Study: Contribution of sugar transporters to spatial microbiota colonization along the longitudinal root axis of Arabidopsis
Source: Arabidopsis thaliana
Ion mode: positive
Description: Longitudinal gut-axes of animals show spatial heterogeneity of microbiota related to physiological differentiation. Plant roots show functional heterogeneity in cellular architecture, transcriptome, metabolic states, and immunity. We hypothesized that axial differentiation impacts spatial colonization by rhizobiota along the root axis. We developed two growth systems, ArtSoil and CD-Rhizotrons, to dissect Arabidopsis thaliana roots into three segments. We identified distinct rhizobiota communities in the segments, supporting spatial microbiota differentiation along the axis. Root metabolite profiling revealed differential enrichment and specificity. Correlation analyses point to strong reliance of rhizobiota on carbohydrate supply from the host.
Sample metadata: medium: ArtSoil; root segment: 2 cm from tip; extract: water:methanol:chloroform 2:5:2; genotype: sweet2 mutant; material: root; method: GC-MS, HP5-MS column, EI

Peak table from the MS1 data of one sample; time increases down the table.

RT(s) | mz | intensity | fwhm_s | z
795 | 158.0 | 2.7e3 | 2 | -
795 | 163.0 | 2.6e3 | 2 | 1
795 | 102.1 | 2.4e3 | 2 | -
795 | 84.0 | 2.1e3 | 3 | -
795 | 161.0 | 2.0e3 | 2 | -
795 | 395.1 | 1.9e3 | 2 | 1
795 | 159.0 | 1.6e3 | 2 | -
795 | 215.0 | 1.3e3 | 2 | -
795 | 160.0 | 1.3e3 | 2 | -
795 | 424.2 | 1.3e3 | 2 | -
795 | 140.0 | 1.1e3 | 2 | -
795 | 347.1 | 1.1e3 | 2 | -
795 | 330.1 | 1.0e3 | 2 | -
796 | 422.2 | 4.1e3 | 2 | 1
796 | 135.0 | 2.4e3 | 3 | -
796 | 153.0 | 1.1e3 | 2 | -
796 | 302.1 | 9.9e2 | 2 | -
796 | 187.0 | 9.6e2 | 3 | -
796 | 88.0 | 1.2e3 | 3 | -
796 | 186.0 | 1.9e3 | 3 | -
796 | 174.1 | 2.4e3 | 3 | -
797 | 257.1 | 1.8e3 | 2 | 1
800 | 217.1 | 3.4e3 | 2 | -
801 | 276.0 | 1.0e3 | 2 | -
801 | 218.0 | 1.0e3 | 2 | -
801 | 392.1 | 2.8e3 | 3 | 1
801 | 89.0 | 2.6e3 | 3 | -
801 | 302.1 | 1.7e3 | 2 | -
801 | 172.0 | 1.1e3 | 3 | -
802 | 271.2 | 1.8e3 | 2 | 1
803 | 295.0 | 3.4e3 | 2 | 1
804 | 189.0 | 1.4e3 | 3 | -
804 | 145.0 | 1.3e3 | 3 | -
805 | 206.0 | 1.4e3 | 3 | -
805 | 205.1 | 5.0e3 | 3 | -
805 | 217.0 | 4.2e3 | 3 | 1
805 | 394.1 | 1.4e3 | 2 | -
806 | 116.0 | 8.6e3 | 2 | -
806 | 161.0 | 3.1e3 | 3 | -
806 | 88.0 | 1.7e3 | 3 | -
806 | 345.1 | 1.9e3 | 2 | -
806 | 267.0 | 1.6e3 | 2 | -
808 | 350.1 | 1.1e3 | 3 | -
809 | 259.1 | 5.2e3 | 3 | 1
809 | 349.2 | 3.8e3 | 2 | -
810 | 341.1 | 2.9e3 | 2 | -
810 | 187.0 | 2.3e3 | 3 | -
810 | 190.0 | 1.4e3 | 6 | -
810 | 186.1 | 7.9e3 | 2 | -
810 | 99.0 | 2.3e3 | 2 | -
810 | 342.0 | 1.3e3 | 2 | -
811 | 396.2 | 1.3e3 | 2 | 1
811 | 270.0 | 1.1e3 | 2 | -
811 | 307.1 | 5.6e3 | 2 | 1
811 | 222.0 | 1.1e3 | 3 | -
811 | 430.1 | 1.1e3 | 1 | -
811 | 278.0 | 1.0e3 | 2 | -
811 | 334.1 | 4.8e3 | 2 | -
811 | 221.0 | 4.1e3 | 5 | -
811 | 293.1 | 4.0e3 | 2 | -
811 | 294.1 | 1.8e3 | 2 | -
811 | 421.1 | 1.2e3 | 2 | -
811 | 117.0 | 8.6e3 | 5 | -
811 | 394.2 | 6.5e3 | 2 | 1
811 | 319.1 | 6.4e3 | 2 | 1
811 | 335.1 | 3.0e3 | 2 | 1
811 | 305.1 | 2.7e3 | 2 | -
811 | 393.2 | 2.4e3 | 3 | -
811 | 322.0 | 1.6e3 | 3 | 1
811 | 511.3 | 1.5e3 | 2 | 1
811 | 277.1 | 1.4e3 | 3 | -
811 | 189.0 | 5.6e3 | 3 | -
811 | 306.1 | 1.9e3 | 2 | -
812 | 387.1 | 1.6e3 | 1 | 1
812 | 256.0 | 1.4e3 | 2 | -
812 | 315.0 | 2.8e3 | 2 | 1
812 | 370.0 | 2.0e3 | 1 | 1
812 | 101.0 | 6.0e3 | 5 | -
812 | 445.1 | 1.8e3 | 1 | -
812 | 328.0 | 1.0e3 | 2 | -
812 | 118.0 | 1.5e3 | 6 | -
812 | 87.0 | 2.2e3 | 6 | -
813 | 95.0 | 1.2e3 | 4 | -
813 | 89.0 | 4.0e3 | 3 | -
813 | 392.2 | 4.5e3 | 2 | -
813 | 248.1 | 1.8e3 | 2 | -
813 | 90.0 | 1.7e3 | 3 | -
813 | 329.0 | 1.3e3 | 4 | -
813 | 230.1 | 8.1e3 | 2 | -
813 | 115.0 | 7.5e3 | 3 | -
813 | 72.1 | 6.1e3 | 3 | -
813 | 302.1 | 5.9e3 | 2 | -
813 | 146.1 | 5.6e3 | 3 | -
813 | 228.1 | 4.9e3 | 2 | -
813 | 140.1 | 4.5e3 | 2 | -
813 | 112.0 | 3.2e3 | 2 | -
813 | 276.0 | 2.4e3 | 2 | -
813 | 167.0 | 1.7e3 | 2 | -
813 | 183.0 | 1.6e3 | 3 | -
813 | 212.0 | 1.4e3 | 3 | -
813 | 130.0 | 8.1e3 | 3 | -
813 | 301.1 | 7.8e3 | 3 | -
813 | 116.0 | 7.6e3 | 3 | -
813 | 204.1 | 7.0e3 | 3 | -
813 | 132.0 | 6.6e3 | 3 | -
813 | 84.0 | 6.0e3 | 3 | -
813 | 188.0 | 5.4e3 | 2 | -
813 | 83.1 | 5.2e3 | 3 | -
813 | 216.1 | 3.9e3 | 3 | -
813 | 291.1 | 3.7e3 | 3 | -
813 | 272.1 | 3.4e3 | 2 | -
813 | 61.0 | 3.1e3 | 4 | -
813 | 211.0 | 2.7e3 | 3 | -
813 | 303.1 | 2.3e3 | 3 | -
813 | 85.0 | 2.2e3 | 4 | -
813 | 98.0 | 1.9e3 | 3 | -
813 | 174.0 | 1.8e3 | 3 | -
813 | 153.0 | 1.7e3 | 3 | -
813 | 68.0 | 1.2e3 | 4 | -
813 | 304.0 | 1.2e3 | 3 | -
814 | 142.0 | 7.2e3 | 3 | -
814 | 273.1 | 5.9e3 | 2 | 1
814 | 362.2 | 5.5e3 | 2 | 1
814 | 154.1 | 4.5e3 | 3 | -
814 | 231.1 | 3.4e3 | 3 | -
814 | 102.0 | 2.7e3 | 5 | -
814 | 86.0 | 2.6e3 | 3 | -
814 | 150.0 | 2.4e3 | 14 | -
814 | 144.0 | 2.4e3 | 3 | -
814 | 70.0 | 2.3e3 | 3 | -
814 | 214.0 | 1.6e3 | 2 | -
814 | 202.1 | 1.6e3 | 3 | -
814 | 213.0 | 1.6e3 | 3 | -
814 | 200.0 | 1.2e3 | 3 | -
814 | 160.9 | 1.1e3 | 3 | -
814 | 129.0 | 8.3e3 | 8 | -
814 | 344.2 | 5.5e3 | 2 | -
814 | 113.0 | 4.0e3 | 3 | -
814 | 258.1 | 3.6e3 | 3 | -
814 | 141.0 | 1.9e3 | 3 | -
814 | 82.0 | 1.1e3 | 3 | -
814 | 159.0 | 2.2e3 | 4 | -
814 | 215.0 | 1.8e3 | 2 | -
814 | 81.0 | 1.4e3 | 4 | -
814 | 143.0 | 3.1e3 | 6 | -
814 | 163.0 | 1.9e3 | 4 | -
814 | 175.0 | 1.4e3 | 7 | -
814 | 170.0 | 1.0e3 | 3 | -
814 | 111.0 | 9.9e2 | 4 | -
814 | 305.1 | 8.6e3 | 1 | 1
814 | 257.1 | 7.6e3 | 3 | -
814 | 169.0 | 3.7e3 | 2 | -
814 | 345.1 | 2.4e3 | 3 | -
814 | 317.1 | 1.8e3 | 2 | -
814 | 318.1 | 1.7e3 | 2 | -
815 | 177.0 | 1.4e3 | 3 | -
815 | 271.0 | 1.3e3 | 3 | -
815 | 346.1 | 4.4e3 | 2 | -
815 | 239.0 | 9.8e2 | 4 | -
815 | 309.1 | 2.0e3 | 2 | -
815 | 165.1 | 1.6e3 | 2 | -
815 | 315.0 | 1.5e3 | 2 | -
815 | 270.0 | 1.4e3 | 2 | -
815 | 331.0 | 8.6e3 | 2 | 1
815 | 119.0 | 3.0e3 | 4 | -
815 | 165.8 | 1.4e3 | 2 | -
815 | 269.0 | 3.0e3 | 2 | -
815 | 91.0 | 2.4e3 | 3 | -
815 | 195.0 | 1.7e3 | 2 | -
815 | 268.0 | 1.2e3 | 2 | -
816 | 333.1 | 2.3e3 | 4 | 1
817 | 277.1 | 1.5e3 | 2 | -
817 | 307.1 | 2.0e3 | 2 | 1
818 | 186.0 | 1.4e3 | 1 | -
819 | 247.1 | 3.9e3 | 2 | 1
819 | 161.0 | 1.1e3 | 2 | -
820 | 143.0 | 1.1e3 | 7 | -
821 | 151.0 | 1.4e3 | 3 | -
821 | 185.0 | 1.2e3 | 2 | -
821 | 109.9 | 1.4e3 | 3 | -
821 | 111.0 | 1.3e3 | 3 | -
821 | 199.0 | 1.2e3 | 2 | -
821 | 183.0 | 1.2e3 | 1 | -
821 | 153.0 | 9.9e2 | 3 | -
821 | 201.1 | 4.4e3 | 2 | 1
821 | 139.9 | 3.3e3 | 2 | -
821 | 188.1 | 3.0e3 | 2 | -
821 | 152.0 | 2.8e3 | 2 | -
821 | 193.0 | 2.3e3 | 2 | -
821 | 177.9 | 1.6e3 | 2 | -
821 | 95.0 | 1.1e3 | 4 | -
821 | 103.0 | 8.9e3 | 2 | -
821 | 251.1 | 6.9e3 | 1 | 1
821 | 317.1 | 5.9e3 | 2 | 1
821 | 257.1 | 3.5e3 | 2 | -
821 | 104.0 | 3.1e3 | 2 | -
821 | 97.0 | 2.7e3 | 3 | -
821 | 135.0 | 2.5e3 | 2 | -
821 | 310.0 | 2.0e3 | 2 | -
821 | 192.0 | 1.2e3 | 2 | -
821 | 258.1 | 1.1e3 | 2 | -
821 | 299.0 | 1.7e3 | 2 | 1
824 | 146.1 | 2.7e3 | 5 | -
824 | 277.1 | 1.9e3 | 3 | -
825 | 333.1 | 2.3e3 | 2 | 1
825 | 276.0 | 1.0e3 | 2 | -
825 | 205.1 | 3.0e3 | 3 | -
825 | 189.0 | 2.7e3 | 2 | -
825 | 305.1 | 2.4e3 | 3 | 1
825 | 206.0 | 1.1e3 | 2 | -
825 | 307.1 | 2.9e3 | 2 | -
825 | 219.0 | 1.4e3 | 2 | -
828 | 204.1 | 1.4e3 | 2 | -
829 | 93.0 | 7.6e3 | 3 | -
829 | 92.0 | 2.3e3 | 3 | -
829 | 62.9 | 1.3e3 | 4 | -
829 | 94.0 | 5.7e3 | 3 | -
829 | 65.0 | 5.5e3 | 3 | -
829 | 107.0 | 4.4e3 | 3 | -
829 | 119.0 | 3.9e3 | 3 | -
830 | 68.0 | 9.8e2 | 5 | -
830 | 156.0 | 1.6e3 | 3 | -
830 | 244.1 | 5.9e3 | 2 | 1
831 | 128.0 | 6.2e3 | 2 | -
831 | 258.1 | 2.8e3 | 2 | -
831 | 218.0 | 1.6e3 | 3 | -
831 | 154.0 | 1.2e3 | 3 | -
831 | 172.0 | 2.1e3 | 3 | -
831 | 393.1 | 1.6e3 | 3 | -
831 | 264.9 | 1.5e3 | 2 | -
831 | 82.0 | 1.1e3 | 3 | -
831 | 346.1 | 1.1e3 | 3 | -
831 | 219.0 | 1.1e3 | 2 | -
831 | 259.0 | 1.0e3 | 2 | -
831 | 302.1 | 3.0e3 | 3 | 1
831 | 276.1 | 2.2e3 | 3 | 1
831 | 185.9 | 1.0e3 | 4 | -
831 | 392.2 | 3.6e3 | 4 | -
831 | 206.0 | 1.1e3 | 3 | -
832 | 204.1 | 6.7e3 | 3 | -
832 | 146.1 | 3.0e3 | 9 | -
832 | 205.0 | 2.3e3 | 3 | -
833 | 283.0 | 1.0e3 | 3 | 1
833 | 341.0 | 4.7e3 | 3 | 1
833 | 355.1 | 6.6e3 | 2 | 1
833 | 400.9 | 2.1e3 | 2 | -
833 | 282.0 | 1.5e3 | 3 | -
833 | 221.1 | 7.0e3 | 3 | 1
833 | 281.0 | 4.3e3 | 3 | -
833 | 266.9 | 1.5e3 | 3 | -
833 | 324.9 | 1.3e3 | 2 | -
833 | 295.0 | 1.3e3 | 3 | -
833 | 458.9 | 1.1e3 | 3 | 1
834 | 357.0 | 2.2e3 | 4 | -
835 | 255.0 | 1.7e3 | 2 | -
835 | 299.0 | 1.7e3 | 3 | -
835 | 243.0 | 1.1e3 | 2 | -
835 | 203.0 | 1.0e3 | 1 | -
835 | 231.0 | 9.7e2 | 1 | -
835 | 246.1 | 4.1e3 | 2 | 1
835 | 270.1 | 2.6e3 | 2 | -
835 | 230.1 | 2.2e3 | 1 | -
835 | 360.0 | 1.2e3 | 1 | -
835 | 315.0 | 1.1e3 | 3 | 1
835 | 318.0 | 1.0e3 | 1 | -
836 | 305.1 | 2.4e3 | 2 | -
836 | 226.9 | 1.3e3 | 1 | -
838 | 142.0 | 3.1e3 | 3 | -
838 | 174.0 | 1.7e3 | 2 | -
838 | 191.0 | 6.0e3 | 2 | 1
839 | 217.0 | 4.4e3 | 4 | -
839 | 218.0 | 1.8e3 | 2 | -
839 | 175.0 | 9.8e2 | 5 | -
839 | 157.0 | 1.7e3 | 3 | -
840 | 348.1 | 2.5e3 | 3 | -
840 | 143.0 | 1.7e3 | 4 | -
840 | 305.1 | 3.1e3 | 3 | -
840 | 334.0 | 1.1e3 | 2 | -
840 | 129.0 | 3.2e3 | 4 | -
840 | 231.0 | 2.1e3 | 3 | -
840 | 333.1 | 1.8e3 | 3 | -
840 | 292.1 | 1.4e3 | 3 | 1
840 | 98.9 | 1.1e3 | 3 | -
840 | 347.1 | 7.3e3 | 2 | -
840 | 221.0 | 3.2e3 | 4 | -
840 | 66.9 | 2.4e3 | 6 | -
840 | 229.0 | 1.2e3 | 3 | -
840 | 319.1 | 1.1e3 | 3 | -
840 | 151.0 | 1.0e3 | 3 | -
840 | 259.0 | 9.9e2 | 3 | -
841 | 375.1 | 7.4e3 | 2 | 1
841 | 211.0 | 4.9e3 | 2 | 1
841 | 183.0 | 3.6e3 | 2 | -
841 | 257.0 | 3.2e3 | 2 | -
841 | 349.1 | 1.5e3 | 2 | 1
841 | 284.9 | 1.1e3 | 3 | 1
841 | 215.0 | 9.8e2 | 3 | -
841 | 363.1 | 7.2e3 | 2 | 1
841 | 465.2 | 3.3e3 | 2 | 1
841 | 185.0 | 1.2e3 | 3 | -
841 | 303.0 | 1.0e3 | 3 | -
841 | 306.0 | 1.0e3 | 2 | -
841 | 156.0 | 1.0e3 | 3 | -
844 | 247.0 | 9.6e2 | 1 | -
845 | 160.0 | 1.4e3 | 2 | -
845 | 83.0 | 1.4e3 | 3 | -
845 | 98.0 | 1.2e3 | 3 | -
845 | 132.0 | 8.4e3 | 2 | -
845 | 258.2 | 5.0e3 | 2 | 1
845 | 145.0 | 4.2e3 | 2 | -
845 | 201.0 | 1.7e3 | 2 | -
845 | 81.0 | 1.4e3 | 3 | -
845 | 129.0 | 6.6e3 | 2 | -
845 | 257.1 | 1.5e3 | 1 | -
845 | 300.1 | 1.4e3 | 2 | 1
845 | 241.1 | 1.2e3 | 2 | -
845 | 95.0 | 1.2e3 | 3 | -
845 | 204.0 | 2.6e3 | 2 | -
845 | 185.0 | 1.0e3 | 2 | -
846 | 218.1 | 2.1e3 | 3 | -
846 | 217.1 | 4.8e3 | 3 | -
847 | 219.0 | 1.6e3 | 3 | -
847 | 254.0 | 1.2e3 | 3 | -
847 | 231.0 | 1.1e3 | 3 | -
847 | 293.1 | 1.3e3 | 3 | -
847 | 333.1 | 3.3e3 | 3 | 1
847 | 292.1 | 3.3e3 | 3 | -
847 | 305.1 | 1.3e3 | 3 | -
852 | 172.9 | 1.5e3 | 3 | -
852 | 172.0 | 1.1e3 | 2 | -
852 | 316.1 | 1.8e3 | 3 | 1
853 | 254.0 | 1.0e3 | 3 | -
854 | 97.0 | 1.0e3 | 3 | -
856 | 379.1 | 9.9e2 | 2 | -
857 | 101.9 | 1.7e3 | 5 | -
857 | 332.0 | 1.2e3 | 3 | -
857 | 145.0 | 1.1e3 | 4 | -
857 | 200.0 | 1.2e3 | 3 | -
857 | 203.0 | 1.1e3 | 3 | -
857 | 103.0 | 7.0e3 | 3 | -
857 | 89.0 | 6.7e3 | 3 | -
857 | 101.0 | 4.9e3 | 2 | -
857 | 72.0 | 3.5e3 | 4 | -
857 | 116.0 | 3.5e3 | 3 | -
857 | 247.1 | 3.4e3 | 3 | -
857 | 204.0 | 3.0e3 | 3 | -
857 | 205.1 | 2.8e3 | 3 | -
857 | 244.0 | 1.9e3 | 3 | -
857 | 119.0 | 1.9e3 | 4 | -
857 | 163.0 | 1.7e3 | 3 | -
857 | 257.0 | 1.7e3 | 3 | -
857 | 214.0 | 1.5e3 | 2 | -
857 | 66.9 | 1.5e3 | 6 | -
857 | 258.1 | 1.5e3 | 3 | -
857 | 215.0 | 1.5e3 | 3 | -
857 | 230.0 | 1.4e3 | 3 | -
857 | 319.1 | 1.1e3 | 2 | -
857 | 256.0 | 9.9e2 | 3 | -
857 | 246.1 | 7.4e3 | 2 | -
857 | 117.0 | 6.9e3 | 3 | -
857 | 217.1 | 5.7e3 | 3 | -
857 | 231.1 | 5.7e3 | 2 | 1
857 | 189.0 | 3.2e3 | 3 | -
857 | 156.0 | 2.7e3 | 2 | -
857 | 218.1 | 2.3e3 | 3 | -
857 | 264.1 | 1.9e3 | 2 | -
857 | 288.1 | 1.9e3 | 2 | -
857 | 113.0 | 1.7e3 | 3 | -
857 | 219.0 | 1.6e3 | 5 | -
857 | 234.0 | 1.6e3 | 2 | -
857 | 118.0 | 1.3e3 | 5 | -
857 | 361.1 | 1.2e3 | 2 | -
857 | 229.0 | 1.2e3 | 3 | -
857 | 248.0 | 1.1e3 | 2 | -
857 | 143.0 | 4.2e3 | 3 | -
857 | 172.1 | 2.6e3 | 3 | -
857 | 176.0 | 2.5e3 | 2 | -
857 | 104.0 | 1.4e3 | 3 | -
857 | 99.0 | 1.3e3 | 3 | -
857 | 110.0 | 1.3e3 | 4 | -
857 | 190.0 | 1.2e3 | 4 | -
857 | 228.0 | 1.2e3 | 2 | -
857 | 216.0 | 1.1e3 | 2 | -
857 | 143.9 | 1.1e3 | 3 | -
857 | 177.0 | 1.1e3 | 3 | -
857 | 362.1 | 1.0e3 | 1 | -
859 | 275.0 | 9.9e2 | 3 | -
862 | 264.1 | 5.5e3 | 2 | 1
862 | 279.1 | 1.7e3 | 2 | -
863 | 270.0 | 1.4e3 | 2 | -
863 | 266.9 | 1.3e3 | 2 | -
863 | 370.0 | 1.0e3 | 2 | -
863 | 281.0 | 5.6e3 | 2 | -
863 | 295.1 | 5.3e3 | 2 | -
863 | 242.0 | 3.0e3 | 3 | -
863 | 369.1 | 2.4e3 | 1 | -
863 | 282.9 | 1.1e3 | 3 | 1
863 | 282.0 | 2.0e3 | 2 | -
863 | 296.1 | 2.0e3 | 2 | -
863 | 243.0 | 1.8e3 | 2 | -
